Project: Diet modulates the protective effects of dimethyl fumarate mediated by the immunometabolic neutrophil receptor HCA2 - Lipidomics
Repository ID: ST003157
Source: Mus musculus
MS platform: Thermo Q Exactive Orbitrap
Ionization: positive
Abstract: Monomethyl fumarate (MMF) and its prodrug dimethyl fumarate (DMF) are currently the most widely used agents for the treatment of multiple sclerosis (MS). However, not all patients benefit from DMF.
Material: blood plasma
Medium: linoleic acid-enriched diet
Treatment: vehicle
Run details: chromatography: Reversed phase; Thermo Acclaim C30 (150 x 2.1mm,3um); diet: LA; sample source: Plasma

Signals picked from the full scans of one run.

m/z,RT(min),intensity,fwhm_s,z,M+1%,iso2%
481.229,2.31,2.1e6,11,-,-,-
500.310,2.31,1.7e6,11,-,-,-
859.533,2.31,1.1e6,9,-,-,-
925.573,2.31,8.7e5,11,-,-,-
890.221,2.31,8.0e5,13,-,-,-
361.271,2.31,7.1e5,10,-,-,-
825.850,2.31,6.8e5,8,-,-,-
558.275,2.31,6.5e5,13,-,-,-
974.564,2.31,6.1e5,7,-,-,-
983.602,2.33,1.0e7,12,1,51,-
985.618,2.33,5.3e6,12,1,47,-
621.300,2.33,2.1e6,12,-,-,-
398.324,2.33,2.1e6,12,-,-,-
506.321,2.33,1.4e6,9,-,-,-
903.310,2.33,9.9e5,9,-,-,-
530.321,2.33,7.5e5,12,-,-,-
755.973,2.33,4.7e5,15,-,-,-
961.620,2.38,1.2e7,12,1,50,-
1057.616,2.38,5.4e6,9,1,67,-
1033.617,2.38,5.0e6,7,1,51,-
532.277,2.38,3.8e6,15,-,-,-
898.556,2.38,1.2e6,12,-,-,-
948.590,2.38,8.3e5,12,-,-,-
1009.617,2.42,1.0e7,11,1,55,-
1011.634,2.42,6.9e6,11,1,53,-
457.230,2.42,4.7e6,11,-,-,-
606.292,2.42,4.1e6,9,-,-,-
914.065,2.42,2.4e6,8,2,89,-
476.311,2.46,9.4e6,14,1,24,-
1059.631,2.46,9.2e6,14,1,60,-
1135.663,2.46,7.9e6,11,-,-,-
1133.648,2.46,5.3e6,11,1,73,-
550.326,2.46,4.6e6,11,-,-,-
512.332,2.51,4.9e6,11,-,-,-
582.292,2.51,3.1e6,11,-,-,-
855.202,2.51,2.1e6,11,-,-,-
840.190,2.56,1.9e6,32,-,-,-
869.209,2.56,1.7e6,23,-,-,-
1604.976,2.61,6.0e6,16,1,90,76
1580.978,2.65,9.0e6,17,1,104,94
502.290,2.65,8.5e6,13,1,20,-
1077.621,2.65,6.2e6,17,1,100,-
1560.002,2.65,3.9e6,10,-,-,-
892.302,2.65,1.5e6,28,-,-,-
1001.651,2.70,6.2e6,17,-,-,-
1321.814,2.70,4.2e6,16,-,-,-
869.541,2.70,4.1e6,20,-,-,-
997.618,2.70,2.6e6,9,-,-,-
478.290,2.77,1.0e7,11,-,-,-
558.292,2.77,6.6e6,16,-,-,-
532.337,2.77,3.4e6,14,-,-,-
536.296,2.77,1.3e6,9,-,-,-
483.245,2.80,1.2e7,19,1,21,-
1090.683,2.80,5.2e6,16,-,-,-
1111.660,2.80,4.1e6,6,1,93,-
1027.664,2.80,4.0e6,9,-,-,-
745.220,2.80,3.4e6,27,2,76,-
733.962,2.80,3.1e6,16,-,-,-
756.477,2.80,2.9e6,21,-,-,-
734.213,2.80,2.1e6,26,-,-,-
689.936,2.80,1.9e6,16,-,-,-
898.555,2.80,1.7e6,14,-,-,-
833.523,2.80,1.6e6,14,-,-,-
784.989,2.80,1.3e6,9,2,92,-
468.305,2.80,1.3e6,12,-,-,-
1037.646,2.83,1.3e7,10,1,56,-
900.233,2.83,4.6e6,34,-,-,-
712.201,2.83,4.1e6,20,-,-,-
987.617,2.83,3.5e6,18,3,110,-
800.500,2.83,3.3e6,24,-,-,-
777.988,2.83,3.0e6,18,2,117,-
679.431,2.83,2.7e6,12,-,-,-
822.516,2.83,2.7e6,16,-,-,-
800.252,2.83,2.5e6,18,-,-,-
1050.651,2.83,2.4e6,11,-,-,-
881.547,2.83,2.4e6,14,-,-,-
690.187,2.83,1.9e6,18,-,-,-
674.102,2.83,1.8e6,14,3,135,-
822.013,2.83,1.6e6,12,-,-,-
1113.677,2.88,6.9e6,14,1,61,-
745.471,2.88,5.9e6,14,-,-,-
943.255,2.88,5.4e6,22,3,181,-
756.226,2.88,4.4e6,21,2,75,-
972.606,2.88,3.7e6,30,-,-,-
767.485,2.88,3.3e6,21,-,-,-
778.240,2.88,3.2e6,21,-,-,-
1002.291,2.88,3.2e6,20,-,-,-
688.443,2.88,2.1e6,10,-,-,-
1091.695,2.92,1.1e7,17,1,60,24
1115.695,2.92,1.0e7,12,1,82,-
509.260,2.92,8.0e6,12,-,-,-
528.341,2.92,7.3e6,15,-,-,-
1137.678,2.92,4.5e6,10,-,-,-
400.339,2.92,4.5e6,12,-,-,-
552.341,2.92,3.6e6,12,-,-,-
744.970,2.92,3.6e6,31,-,-,-
1139.694,2.92,3.5e6,10,-,-,-
789.497,2.92,2.9e6,12,-,-,-
722.955,2.92,2.7e6,18,2,135,-
822.265,2.92,2.7e6,16,-,-,-
